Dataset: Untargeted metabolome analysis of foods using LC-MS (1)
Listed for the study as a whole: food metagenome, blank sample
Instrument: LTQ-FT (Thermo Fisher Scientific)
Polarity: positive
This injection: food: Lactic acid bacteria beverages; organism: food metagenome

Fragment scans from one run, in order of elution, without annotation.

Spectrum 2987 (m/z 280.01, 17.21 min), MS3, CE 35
over 30% | 271.0036
10 to 30% | 199.0660
up to 10% | 190.0138 / 213.5464 / 126.8949

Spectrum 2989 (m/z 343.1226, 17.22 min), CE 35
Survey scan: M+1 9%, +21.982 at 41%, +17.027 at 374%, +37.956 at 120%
over 30% | 324.9302
10 to 30% | 301.1760
up to 10% | 315.1716 / 162.8335 / 326.0199 / 307.0797 / 259.1693 / 174.9850 / 297.3286 / 223.1600 / 197.0144 / 298.2480 / 234.9955 / 253.1019

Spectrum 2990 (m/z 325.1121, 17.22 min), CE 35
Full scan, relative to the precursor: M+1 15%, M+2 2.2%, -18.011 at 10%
over 30% | 269.1684 / 289.9545
10 to 30% | 308.0490 / 268.1455 / 270.1498
up to 10% | 272.1190 / 260.1474 / 253.8566 / 163.9037 / 223.9294 / 241.9167 / 229.1420 / 309.0247 / 317.1732 / 236.1491 / 145.8481 / 213.1022 / 229.9864

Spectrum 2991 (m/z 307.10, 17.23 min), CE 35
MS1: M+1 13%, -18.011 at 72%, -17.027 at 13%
over 30% | 289.0867
10 to 30% | 271.0165 / 261.0320 / 243.0307 / 228.9615
up to 10% | 162.9452 / 246.9466 / 181.1118 / 199.0768 / 279.0765 / 126.9942 / 253.2455 / 276.9422 / 224.9135 / 145.1514 / 259.1255 / 216.1511 / 116.9530

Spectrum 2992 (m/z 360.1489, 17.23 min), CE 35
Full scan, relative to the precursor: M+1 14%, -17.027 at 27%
over 30% | 326.0342 / 343.1039 / 343.9544 / 325.3078
10 to 30% | 342.1993
up to 10% | 289.9355 / 301.0684 / 333.2230 / 279.8616 / 247.1158 / 246.1653 / 163.0993 / 253.0023 / 164.0486 / 331.0887 / 308.1427 / 350.0488 / 278.1259 / 314.2924 / 198.1563 / 315.1584 / 297.3621

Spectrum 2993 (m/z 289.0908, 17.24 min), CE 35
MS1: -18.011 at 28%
over 30% | 271.0181 / 280.0144
10 to 30% | 253.0597 / 144.9232 / 207.9693 / 199.0490 / 261.0675 / 126.9409
up to 10% | 242.9648 / 211.0504 / 228.9985 / 240.9336 / 225.0060 / 162.8412 / 223.1895 / 259.0947 / 215.0186 / 235.0378 / 201.0368 / 172.9685 / 183.0353 / 247.1253 / 180.8473 / 169.0513 / 116.9613

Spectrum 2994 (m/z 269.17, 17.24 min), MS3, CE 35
over 30% | 213.1606 / 212.2731
10 to 30% | 253.1260

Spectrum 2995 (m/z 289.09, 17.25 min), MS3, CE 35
over 30% | 271.0763 / 243.1804 / 261.0912 / 126.9134
10 to 30% | 229.0689 / 210.9012 / 173.1104 / 214.7850 / 232.9268 / 259.2039 / 203.2374 / 117.0768
up to 10% | 148.9554 / 84.9905 / 231.2070 / 144.9516 / 247.1932 / 253.3116 / 198.9609 / 171.1466 / 241.1889 / 214.0793 / 187.0479

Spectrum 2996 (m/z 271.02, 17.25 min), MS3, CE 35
over 30% | 253.0630
10 to 30% | 205.0306 / 224.8667 / 126.9669 / 235.0488 / 229.1736 / 190.1133 / 243.2438 / 207.2106 / 172.7789 / 132.9615
up to 10% | 241.1537 / 222.9649 / 98.8918 / 161.0906 / 211.1195 / 144.6484 / 193.0648 / 152.8255 / 197.3050 / 215.1192 / 189.0220 / 191.0247 / 186.9512 / 217.0877 / 195.1272 / 165.2277 / 121.0761 / 157.2016 / 139.0105 / 122.8862 / 154.0773 / 181.0742 / 202.9793

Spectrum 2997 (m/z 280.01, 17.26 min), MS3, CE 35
over 30% | 271.0444
10 to 30% | 199.0366 / 190.1003 / 162.8897
up to 10% | 144.9755 / 127.0690 / 250.2580 / 114.7756 / 259.1244 / 96.6855 / 272.3800

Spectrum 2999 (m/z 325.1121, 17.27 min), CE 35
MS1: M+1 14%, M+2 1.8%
over 30% | 289.9117 / 271.9760
10 to 30% | 308.0953 / 269.0342 / 259.9839 / 268.2003
up to 10% | 259.2893 / 253.9460 / 217.8588 / 270.0782 / 162.9034 / 180.0505 / 229.7572 / 128.0547 / 289.2687 / 242.1123 / 267.0847 / 247.2239 / 195.9042 / 281.2468 / 163.8369

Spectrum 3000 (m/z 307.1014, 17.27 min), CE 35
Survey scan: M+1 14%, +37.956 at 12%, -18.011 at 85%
over 30% | 289.0793
10 to 30% | 271.0675 / 261.0667 / 229.0193 / 253.0771
up to 10% | 246.9362 / 240.9969 / 242.9833 / 162.8465 / 278.9807 / 144.8229 / 259.0533 / 199.1350 / 126.9889 / 211.1142 / 216.7995 / 277.0289 / 180.9788 / 225.0612 / 235.1178 / 117.0608 / 207.0195 / 183.0461 / 265.1135

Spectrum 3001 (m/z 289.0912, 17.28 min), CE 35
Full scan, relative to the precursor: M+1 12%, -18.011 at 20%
over 30% | 271.0861 / 279.9736
10 to 30% | 252.9657 / 208.0641 / 144.8742 / 243.0408 / 211.0479
up to 10% | 126.9151 / 198.9668 / 162.8719 / 241.0197 / 225.0668 / 223.0578 / 229.0348 / 217.0840 / 258.9576 / 261.0277 / 246.9914 / 169.0674 / 235.0697 / 172.9668 / 215.0375 / 206.9848 / 200.0667 / 245.2681 / 200.9283

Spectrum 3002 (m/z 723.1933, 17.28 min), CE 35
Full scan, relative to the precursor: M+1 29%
over 30% | 381.2429 / 633.4258 / 335.1854 / 543.0856 / 460.4793
10 to 30% | 276.1772 / 676.8094 / 579.1731 / 705.3271 / 677.5612

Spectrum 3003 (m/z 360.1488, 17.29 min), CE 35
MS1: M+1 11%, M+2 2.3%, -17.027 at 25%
over 30% | 325.8784 / 343.9096 / 343.1471 / 325.1490
10 to 30% | 342.3490 / 289.8768 / 307.7930
up to 10% | 301.1796 / 228.1241 / 277.7364 / 251.2126 / 276.3252 / 306.9990 / 312.3392 / 352.2697 / 181.0724 / 324.1683 / 170.9694 / 331.2012 / 289.0712 / 217.1414 / 313.2299 / 246.2878 / 318.3441 / 254.3139 / 213.1426 / 152.9931 / 297.2318 / 305.0503 / 199.0475 / 269.0070

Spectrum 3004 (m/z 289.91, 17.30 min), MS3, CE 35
over 30% | 272.0935 / 143.9089 / 145.9554 / 135.2177
10 to 30% | 224.2298 / 236.2466

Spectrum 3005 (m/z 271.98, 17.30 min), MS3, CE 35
over 30% | 212.3493 / 241.9300 / 254.0663 / 235.7173
10 to 30% | 206.1894

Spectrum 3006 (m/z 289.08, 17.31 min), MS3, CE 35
over 30% | 271.0441 / 252.9630 / 122.9828
10 to 30% | 127.0486 / 189.1928 / 261.1218 / 145.2263 / 210.8729 / 199.2142 / 213.2307 / 246.9832 / 187.1468 / 217.0011 / 258.9617 / 201.2341 / 222.7603 / 224.9698 / 243.0449 / 116.8943 / 129.9660
up to 10% | 98.8822 / 111.0767 / 235.1935 / 233.4988 / 172.9428 / 162.7834

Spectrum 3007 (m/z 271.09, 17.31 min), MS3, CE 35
over 30% | 253.1021 / 243.1356 / 262.2404 / 210.9594 / 235.2239 / 224.9940
10 to 30% | 205.0505 / 193.1521 / 227.1302 / 229.0306 / 169.2650 / 127.0632 / 190.0459 / 207.0263 / 199.0008 / 108.9669
up to 10% | 180.7940 / 97.1480 / 187.0997 / 154.6874 / 195.1437 / 145.0403 / 188.9267 / 240.9835 / 137.1844 / 85.0132 / 203.3670 / 99.1952 / 251.1106 / 134.8335 / 214.9490 / 151.2968

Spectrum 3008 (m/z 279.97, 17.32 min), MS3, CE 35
over 30% | 271.0080
10 to 30% | 199.1524 / 144.8023
up to 10% | 168.9739 / 207.9370 / 163.0078 / 271.8695 / 84.9908

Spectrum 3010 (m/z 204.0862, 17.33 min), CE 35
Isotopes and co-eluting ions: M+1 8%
over 30% | 167.9773 / 113.9272 / 186.0090 / 143.9293 / 125.9705
10 to 30% | 138.0339 / 156.0015 / 144.9971 / 95.9305
up to 10% | 187.0961 / 150.0006 / 83.9754 / 126.9765 / 162.0252 / 96.9199

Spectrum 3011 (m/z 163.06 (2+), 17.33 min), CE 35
over 30% | 144.9313 / 116.8601
10 to 30% | 134.9694 / 126.9011 / 114.8427
up to 10% | 102.9332 / 96.8385 / 98.8337 / 84.8510 / 134.3601 / 107.0584

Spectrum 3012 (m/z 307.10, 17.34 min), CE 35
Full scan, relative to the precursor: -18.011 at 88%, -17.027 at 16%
over 30% | 288.9772
10 to 30% | 271.0352 / 261.0037
up to 10% | 253.0524 / 243.0546 / 229.1502 / 240.9987 / 198.9589 / 126.9670 / 162.9328 / 278.9914 / 247.1028 / 144.9779 / 259.0451 / 180.9948 / 225.0249 / 234.9452 / 277.0229 / 219.1010 / 216.9166

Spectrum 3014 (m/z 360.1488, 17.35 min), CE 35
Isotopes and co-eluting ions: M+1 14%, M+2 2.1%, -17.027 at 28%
over 30% | 325.8888 / 343.7020
10 to 30% | 325.0731
up to 10% | 290.1634 / 342.3701 / 351.7346 / 301.1406 / 197.8542 / 181.0310 / 308.2368 / 199.1231 / 126.9962 / 247.0310

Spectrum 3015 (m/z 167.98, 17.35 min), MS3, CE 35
over 30% | 109.9259 / 125.9429 / 149.9590 / 137.9383
up to 10% | 107.9223 / 139.9016 / 122.0024 / 79.7298 / 126.9495 / 107.1964 / 98.0775 / 83.9295 / 125.0282

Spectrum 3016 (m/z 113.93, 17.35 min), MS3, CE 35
over 30% | 95.9363

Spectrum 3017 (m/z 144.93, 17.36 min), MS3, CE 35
over 30% | 126.9299
10 to 30% | 84.9409 / 115.0478 / 98.8892 / 71.0030
up to 10% | 96.8903 / 108.8459 / 128.7458 / 102.9353 / 86.9166 / 82.7879 / 116.9688

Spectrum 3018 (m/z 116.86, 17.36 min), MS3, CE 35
over 30% | 98.8992
10 to 30% | 68.9651 / 70.9137 / 72.8873

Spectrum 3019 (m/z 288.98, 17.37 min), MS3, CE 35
over 30% | 271.1481 / 261.0962 / 145.0808 / 253.0781 / 243.0983 / 216.9393
10 to 30% | 201.1181 / 240.9516 / 126.8896 / 199.0570 / 245.2723 / 170.8072 / 189.1888 / 229.1047 / 223.1856 / 163.0667 / 186.8239 / 224.9795 / 183.0295 / 111.0749
up to 10% | 259.3528 / 211.1408 / 235.1159 / 221.3937 / 197.2274 / 227.0262 / 179.1670 / 97.0082 / 206.3690 / 218.2022 / 270.4595 / 199.8967 / 194.8692 / 247.2073

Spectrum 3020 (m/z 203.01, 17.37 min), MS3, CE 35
over 30% | 59.8977

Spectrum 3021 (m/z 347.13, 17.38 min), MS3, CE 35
over 30% | 202.9739 / 317.2335 / 184.9506 / 319.4734 / 329.2367 / 220.7900
10 to 30% | 305.1319 / 118.7728 / 228.8398 / 285.2494 / 301.0169 / 237.0946
up to 10% | 206.0102

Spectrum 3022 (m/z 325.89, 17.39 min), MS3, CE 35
over 30% | 272.0555

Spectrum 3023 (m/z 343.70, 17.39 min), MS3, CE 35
over 30% | 325.1584
10 to 30% | 269.3065 / 255.1524 / 230.1653 / 233.1994
up to 10% | 257.2759 / 257.9871 / 325.9007 / 297.2863 / 222.1099 / 235.1524 / 300.1415 / 315.4987 / 174.8276

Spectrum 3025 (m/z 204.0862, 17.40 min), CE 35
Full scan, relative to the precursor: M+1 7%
over 30% | 167.9744 / 185.9866 / 113.9964 / 143.9274 / 125.8803
10 to 30% | 155.9658 / 137.9196 / 145.0130 / 149.9595 / 95.9603 / 126.9563
up to 10% | 187.0917 / 173.8717 / 83.9202 / 161.9355 / 96.9814 / 84.8782

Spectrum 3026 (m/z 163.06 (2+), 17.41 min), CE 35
over 30% | 144.9204 / 116.8930
10 to 30% | 134.8385 / 114.9797
up to 10% | 126.9334 / 102.7168 / 96.9467 / 84.9403

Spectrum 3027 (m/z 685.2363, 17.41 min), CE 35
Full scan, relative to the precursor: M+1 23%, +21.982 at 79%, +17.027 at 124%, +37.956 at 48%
over 30% | 631.4844 / 666.9332 / 342.9592 / 570.7775 / 667.5384 / 449.8608
10 to 30% | 369.8912 / 430.4160 / 505.1341 / 260.8448 / 522.4597
up to 10% | 299.1196

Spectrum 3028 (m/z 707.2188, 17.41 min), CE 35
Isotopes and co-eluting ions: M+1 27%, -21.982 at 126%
over 30% | 365.1649
up to 10% | 535.0397

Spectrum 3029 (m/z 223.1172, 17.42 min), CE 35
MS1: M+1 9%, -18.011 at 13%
over 30% | 204.9403 / 176.9324
10 to 30% | 187.0106 / 162.9998 / 195.1096
up to 10% | 168.9474 / 158.9854 / 181.0795 / 97.0296 / 192.9718 / 144.9600 / 126.8919 / 133.0191 / 206.9644 / 139.1178 / 149.0315 / 179.0863

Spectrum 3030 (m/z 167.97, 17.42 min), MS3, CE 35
over 30% | 110.0087 / 126.0120 / 150.0097
10 to 30% | 137.9905 / 126.9154 / 122.0145 / 109.3552
up to 10% | 108.2839 / 140.1435 / 124.9673 / 97.9440 / 69.0328 / 123.5768

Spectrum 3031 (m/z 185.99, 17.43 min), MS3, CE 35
over 30% | 168.0238 / 125.9255
10 to 30% | 156.0059
up to 10% | 144.0384 / 109.9594 / 97.9599 / 158.2904 / 127.2069 / 138.0335 / 109.0720 / 95.9616 / 59.9573 / 127.8541
